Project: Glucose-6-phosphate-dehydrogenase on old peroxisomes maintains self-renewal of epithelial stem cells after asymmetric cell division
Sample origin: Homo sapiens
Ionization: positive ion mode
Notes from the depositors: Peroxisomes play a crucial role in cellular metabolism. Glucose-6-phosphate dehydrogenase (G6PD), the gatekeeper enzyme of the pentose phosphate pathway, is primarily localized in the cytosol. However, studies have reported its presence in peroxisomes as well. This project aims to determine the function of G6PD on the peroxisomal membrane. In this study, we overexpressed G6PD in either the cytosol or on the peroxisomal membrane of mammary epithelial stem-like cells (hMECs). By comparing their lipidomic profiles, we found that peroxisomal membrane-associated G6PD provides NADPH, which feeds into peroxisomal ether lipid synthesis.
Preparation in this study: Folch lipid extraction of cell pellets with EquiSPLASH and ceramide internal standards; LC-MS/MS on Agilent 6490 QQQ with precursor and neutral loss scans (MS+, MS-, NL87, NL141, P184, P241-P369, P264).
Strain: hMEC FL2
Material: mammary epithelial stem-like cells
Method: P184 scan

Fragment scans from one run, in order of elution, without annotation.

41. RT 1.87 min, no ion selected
404.300 [6416]
447.000 [4138]
481.300 [5542]
482.600 [7939]
493.800 [5195]
503.200 [6240]
520.600 [10000]
553.200 [4619]
594.700 [7036]
595.800 [4543]
597.000 [6704]
610.500 [4131]
623.800 [4124]
627.300 [4355]
637.100 [4133]
727.800 [6753]
840.500 [4126]
882.700 [7114]
902.300 [4165]
977.400 [4121]

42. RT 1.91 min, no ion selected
430.400 [3770]
493.300 [3552]
494.500 [4490]
507.600 [10000]
516.500 [3655]
520.600 [5405]
619.400 [4307]
648.500 [4065]
649.900 [4028]
670.200 [3550]
696.700 [3574]
766.200 [4377]
771.900 [3550]
846.900 [3550]
873.600 [3545]
886.900 [3545]
888.300 [5015]
914.600 [4553]
935.400 [3552]
988.600 [3547]

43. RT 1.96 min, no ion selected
437.900 [3728]
482.100 [8232]
482.600 [7524]
483.100 [6338]
483.700 [6265]
494.600 [4036]
501.400 [5952]
507.600 [4314]
516.900 [3748]
520.600 [10000]
531.600 [6396]
545.800 [4624]
582.400 [3823]
613.900 [5269]
667.900 [3708]
753.900 [5972]
760.600 [5938]
858.100 [3708]
919.900 [3716]
933.100 [3733]

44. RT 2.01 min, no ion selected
462.200 [4475]
483.400 [5840]
494.400 [7510]
507.700 [10000]
511.400 [6729]
528.600 [4460]
550.600 [4458]
592.500 [9248]
598.600 [6221]
601.300 [7031]
634.200 [6362]
665.600 [4453]
666.500 [6362]
724.800 [6548]
727.400 [4438]
864.500 [4480]
877.700 [4438]
891.000 [4460]
904.400 [4487]
917.600 [4441]

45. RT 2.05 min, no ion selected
460.800 [3782]
482.400 [3416]
494.200 [3215]
507.700 [4255]
515.500 [10000]
517.300 [4697]
529.300 [4065]
530.800 [3059]
698.800 [3037]
703.500 [3047]
724.800 [7407]
761.900 [4207]
762.300 [4490]
786.500 [5264]
800.500 [3044]
818.500 [3057]
875.600 [3059]
942.100 [3042]
960.300 [3035]
977.300 [3049]

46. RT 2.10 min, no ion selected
483.600 [6831]
501.300 [4175]
504.400 [6763]
513.700 [6919]
515.400 [10000]
520.500 [4590]
537.400 [3992]
570.100 [6255]
585.900 [4001]
588.400 [6108]
595.700 [5781]
619.800 [6069]
634.400 [4292]
664.000 [6616]
773.700 [5723]
806.100 [4622]
877.700 [4802]
908.000 [5020]
944.100 [4001]
970.700 [3997]

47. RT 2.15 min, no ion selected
462.300 [4639]
482.600 [3892]
489.600 [6079]
513.600 [3918]
514.300 [4946]
515.700 [10000]
516.600 [6177]
619.600 [5195]
622.700 [6299]
648.600 [4619]
664.500 [3928]
665.900 [5815]
688.900 [4343]
689.700 [5103]
728.500 [5659]
773.800 [3733]
776.000 [3894]
794.600 [4695]
875.500 [3755]
902.100 [3733]

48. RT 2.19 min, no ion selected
475.700 [3579]
482.400 [4338]
507.800 [5039]
514.200 [5225]
515.300 [5083]
515.800 [7827]
530.600 [3623]
590.000 [3733]
597.200 [3274]
598.600 [3721]
622.700 [10000]
638.700 [3843]
648.500 [5015]
664.500 [4146]
665.100 [5342]
670.200 [3997]
688.800 [3289]
702.900 [5786]
762.900 [3672]
834.600 [3301]

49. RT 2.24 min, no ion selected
482.500 [2830]
491.500 [4285]
509.200 [5103]
514.700 [4038]
515.400 [10000]
518.400 [3015]
562.700 [3071]
588.100 [2668]
614.700 [2656]
619.300 [3301]
648.300 [4116]
664.400 [9570]
665.600 [4958]
703.100 [2659]
738.300 [2659]
760.700 [3777]
884.700 [2656]
890.600 [3599]
915.200 [2664]
977.100 [2659]

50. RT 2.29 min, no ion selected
436.600 [3535]
463.300 [2544]
483.500 [2590]
509.400 [2517]
515.400 [10000]
516.800 [5366]
528.400 [2373]
553.600 [3813]
605.500 [2732]
606.600 [2418]
608.400 [5269]
638.900 [2375]
648.900 [2957]
652.300 [2393]
664.500 [6670]
665.500 [3076]
714.100 [2378]
785.700 [3513]
789.300 [2379]
992.600 [2374]

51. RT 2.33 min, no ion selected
483.400 [3816]
484.700 [4517]
496.500 [6953]
515.300 [3618]
515.800 [7407]
516.800 [4756]
522.200 [3989]
527.500 [5293]
529.200 [5859]
529.700 [10000]
530.400 [4048]
598.800 [7002]
608.400 [4907]
624.200 [4128]
648.600 [4233]
652.500 [4646]
664.500 [7515]
666.100 [5786]
706.200 [5713]
810.600 [3477]

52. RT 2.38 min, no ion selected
491.200 [705]
496.500 [592]
513.600 [858]
514.200 [569]
515.400 [1008]
515.900 [833]
529.700 [10000]
530.400 [2158]
531.700 [926]
551.300 [616]
566.400 [531]
620.400 [638]
648.100 [742]
648.800 [586]
661.600 [614]
664.700 [1075]
724.400 [653]
756.600 [677]
802.600 [505]
926.800 [627]

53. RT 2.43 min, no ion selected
417.100 [321]
491.400 [469]
514.100 [331]
515.400 [433]
522.800 [438]
528.500 [394]
529.700 [10000]
530.700 [3623]
531.700 [1392]
619.400 [380]
621.400 [359]
648.600 [409]
664.600 [590]
690.800 [506]
707.300 [402]
754.800 [364]
769.800 [344]
942.300 [329]

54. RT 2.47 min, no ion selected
496.300 [497]
515.700 [438]
529.600 [10000]
530.500 [2976]
531.600 [308]

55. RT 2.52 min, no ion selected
515.700 [350]
528.600 [607]
529.700 [10000]
530.600 [3125]
531.500 [540]

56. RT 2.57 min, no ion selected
528.600 [344]
529.600 [10000]
530.600 [1753]
531.600 [419]

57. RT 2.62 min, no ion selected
528.400 [491]
529.500 [10000]
530.500 [2651]

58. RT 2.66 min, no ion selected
528.600 [376]
529.600 [10000]
530.600 [2783]
531.400 [445]

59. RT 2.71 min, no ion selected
528.500 [600]
529.600 [10000]
530.700 [5127]

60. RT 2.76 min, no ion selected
528.600 [552]
529.500 [10000]
530.600 [1597]
531.600 [322]

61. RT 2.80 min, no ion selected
528.600 [407]
529.700 [10000]
530.700 [1339]

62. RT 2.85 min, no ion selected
528.600 [522]
529.600 [10000]
530.500 [1714]
531.600 [383]

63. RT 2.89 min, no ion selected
528.600 [997]
529.600 [10000]
530.500 [1775]
531.700 [333]

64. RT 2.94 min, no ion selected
528.600 [578]
529.600 [10000]
530.600 [1726]

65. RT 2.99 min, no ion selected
528.600 [764]
529.600 [10000]
530.700 [2649]

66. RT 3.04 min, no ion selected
528.500 [793]
529.700 [10000]
530.700 [2776]

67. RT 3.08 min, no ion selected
528.600 [481]
529.700 [10000]
530.600 [1439]

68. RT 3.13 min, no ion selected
528.600 [726]
529.600 [10000]
530.600 [3030]
531.600 [317]

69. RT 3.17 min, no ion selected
528.500 [549]
529.500 [10000]
530.600 [3877]
531.500 [443]

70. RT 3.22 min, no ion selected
528.600 [731]
529.600 [10000]
530.600 [3203]
531.800 [505]

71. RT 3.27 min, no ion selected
528.600 [552]
529.600 [10000]
530.500 [3137]
531.400 [490]

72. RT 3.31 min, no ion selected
528.600 [612]
529.500 [10000]
530.600 [2747]
531.500 [417]

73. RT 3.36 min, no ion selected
528.400 [921]
529.700 [10000]
530.400 [3569]
531.500 [853]

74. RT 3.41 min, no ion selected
528.500 [1146]
529.500 [10000]
530.600 [2489]
531.600 [493]
650.800 [349]

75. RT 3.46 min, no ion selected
528.300 [410]
529.600 [10000]
530.500 [2352]
531.300 [420]

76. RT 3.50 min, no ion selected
528.600 [504]
529.600 [10000]
530.400 [1953]

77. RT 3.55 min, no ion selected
528.600 [1166]
529.600 [10000]
530.600 [2517]

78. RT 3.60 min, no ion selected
528.600 [581]
529.700 [10000]
530.600 [2534]

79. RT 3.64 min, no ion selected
528.200 [630]
528.700 [919]
529.700 [10000]
530.300 [2681]
530.700 [2532]
531.800 [426]
636.500 [358]

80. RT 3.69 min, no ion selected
528.400 [847]
529.600 [10000]
530.600 [4058]
572.800 [328]
758.800 [407]

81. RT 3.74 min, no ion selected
528.600 [1041]
529.600 [10000]
530.600 [1917]
650.400 [426]
650.800 [320]

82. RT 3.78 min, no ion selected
528.700 [939]
529.600 [10000]
530.500 [2286]
531.600 [644]
650.500 [919]

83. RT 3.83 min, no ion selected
528.600 [697]
529.700 [10000]
530.400 [2832]
531.700 [612]
647.500 [422]
650.500 [383]
651.800 [322]
676.900 [383]

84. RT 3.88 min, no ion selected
525.600 [337]
529.700 [10000]
530.400 [1096]
531.900 [434]
651.400 [381]
676.800 [332]

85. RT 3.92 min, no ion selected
528.700 [1015]
529.600 [10000]
530.400 [1617]
531.700 [439]
754.000 [356]

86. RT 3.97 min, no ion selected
524.800 [320]
528.300 [1272]
529.500 [10000]
530.700 [2183]
531.800 [337]
630.500 [312]
662.300 [345]
677.600 [317]
856.100 [317]

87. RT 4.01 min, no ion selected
528.300 [822]
529.600 [10000]
530.500 [1869]

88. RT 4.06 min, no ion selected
486.600 [380]
528.200 [470]
529.600 [10000]
530.600 [2717]
592.400 [301]
650.600 [361]
666.700 [536]
677.600 [417]
678.500 [373]
687.800 [305]

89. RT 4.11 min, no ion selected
465.400 [331]
466.700 [457]
524.600 [681]
526.500 [438]
527.600 [371]
529.700 [10000]
530.600 [3167]
531.300 [492]
648.300 [340]
651.300 [320]
676.900 [438]
677.800 [362]
704.300 [439]
789.900 [352]

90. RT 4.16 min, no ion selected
524.600 [521]
525.400 [429]
528.600 [446]
529.500 [10000]
530.500 [1247]
531.300 [335]
738.600 [398]

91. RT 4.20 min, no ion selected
524.700 [652]
525.400 [607]
528.600 [408]
529.500 [10000]
530.700 [1482]
531.600 [786]
550.100 [400]
553.100 [314]
636.400 [332]
639.900 [349]
650.300 [352]
677.800 [337]
738.600 [404]
784.800 [338]
786.000 [332]
